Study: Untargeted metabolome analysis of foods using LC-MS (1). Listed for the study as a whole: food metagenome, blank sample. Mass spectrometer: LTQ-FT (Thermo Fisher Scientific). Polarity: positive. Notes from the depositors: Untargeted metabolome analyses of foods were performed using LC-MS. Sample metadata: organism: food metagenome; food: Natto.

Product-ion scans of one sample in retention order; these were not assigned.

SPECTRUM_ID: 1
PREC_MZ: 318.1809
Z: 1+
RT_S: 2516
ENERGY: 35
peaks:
188.0739 <12>
205.0132 <100>
272.1707 <4>
301.1605 <42>
//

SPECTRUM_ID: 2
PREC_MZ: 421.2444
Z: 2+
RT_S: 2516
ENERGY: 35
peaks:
185.0794 <7>
213.0389 <35>
214.0481 <11>
279.1276 <48>
280.2202 <16>
315.4469 <35>
331.0594 <2>
412.5821 <3>
532.3227 <3>
563.4119 <93>
564.4421 <75>
565.3937 <3>
629.4262 <93>
630.4166 <100>
631.5046 <5>
660.4676 <3>
661.5896 <4>
//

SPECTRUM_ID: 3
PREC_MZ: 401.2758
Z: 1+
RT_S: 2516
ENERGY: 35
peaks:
164.1179 <12>
169.1690 <12>
171.1166 <6>
183.1590 <7>
184.9276 <25>
197.2159 <8>
205.0553 <8>
213.0554 <100>
247.1174 <5>
256.1914 <21>
260.1799 <19>
262.9226 <21>
268.8348 <6>
270.1965 <7>
283.3008 <10>
288.3051 <5>
302.1041 <25>
303.1878 <6>
321.3747 <49>
355.0240 <15>
356.3906 <7>
366.6788 <14>
368.2508 <10>
373.2005 <14>
382.1368 <8>
383.4327 <17>
388.1843 <11>
391.6863 <9>
//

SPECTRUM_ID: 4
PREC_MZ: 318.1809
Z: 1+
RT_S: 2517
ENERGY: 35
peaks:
188.0510 <14>
204.9982 <100>
272.2208 <4>
300.3248 <9>
301.2107 <37>
//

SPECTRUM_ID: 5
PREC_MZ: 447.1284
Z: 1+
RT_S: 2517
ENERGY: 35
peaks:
211.0252 <4>
242.2782 <3>
243.2414 <3>
263.0965 <2>
282.0219 <4>
285.1222 <100>
286.1995 <20>
334.2529 <17>
420.2194 <2>
429.3445 <10>
//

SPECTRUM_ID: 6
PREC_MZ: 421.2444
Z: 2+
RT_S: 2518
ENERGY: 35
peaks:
185.1078 <11>
213.0282 <38>
214.1006 <5>
279.1408 <57>
280.1637 <16>
315.4332 <36>
316.3392 <2>
330.8546 <6>
412.5191 <2>
532.2941 <4>
563.3871 <100>
564.3953 <80>
565.4262 <6>
629.4138 <99>
630.4258 <89>
631.5035 <6>
660.4936 <3>
661.5135 <3>
//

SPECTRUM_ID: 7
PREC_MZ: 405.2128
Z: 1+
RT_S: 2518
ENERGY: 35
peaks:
143.9050 <7>
173.1646 <5>
188.0691 <60>
190.2289 <2>
201.0592 <6>
205.0823 <100>
292.1750 <12>
302.1746 <2>
314.1848 <3>
319.8898 <3>
325.1865 <3>
360.2256 <2>
369.1570 <6>
375.2043 <4>
387.1635 <38>
395.7994 <12>
//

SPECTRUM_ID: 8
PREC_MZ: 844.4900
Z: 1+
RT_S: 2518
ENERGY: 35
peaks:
563.5832 <10>
564.5067 <22>
565.4586 <23>
566.5496 <11>
629.3896 <12>
630.4091 <55>
631.3824 <100>
632.4680 <43>
826.4172 <3>
//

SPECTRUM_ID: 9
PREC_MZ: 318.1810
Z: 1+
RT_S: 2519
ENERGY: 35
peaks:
188.0201 <12>
205.0725 <100>
272.2603 <3>
300.1887 <7>
301.1700 <36>
//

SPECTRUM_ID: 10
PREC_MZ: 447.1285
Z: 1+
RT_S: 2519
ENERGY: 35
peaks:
165.8689 <2>
211.1028 <7>
243.1460 <8>
263.1959 <4>
282.1822 <7>
285.0952 <100>
286.2712 <10>
316.0950 <5>
334.2018 <24>
401.0517 <2>
429.2896 <6>
438.5117 <4>
439.3413 <2>
//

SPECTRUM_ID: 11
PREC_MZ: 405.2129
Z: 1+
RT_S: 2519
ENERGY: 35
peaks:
143.9676 <3>
146.1837 <4>
173.0252 <3>
188.0042 <36>
201.0037 <11>
205.0062 <100>
290.3557 <4>
292.2668 <15>
369.2190 <7>
387.2281 <37>
//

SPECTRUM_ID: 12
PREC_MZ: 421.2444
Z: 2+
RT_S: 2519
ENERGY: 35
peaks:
185.0908 <7>
213.0187 <32>
214.0728 <7>
279.1234 <52>
280.2637 <15>
315.4089 <43>
532.2542 <3>
533.4047 <2>
563.4179 <100>
564.4026 <74>
565.4177 <3>
629.4156 <94>
630.4315 <80>
631.5348 <5>
660.4240 <3>
661.6016 <2>
//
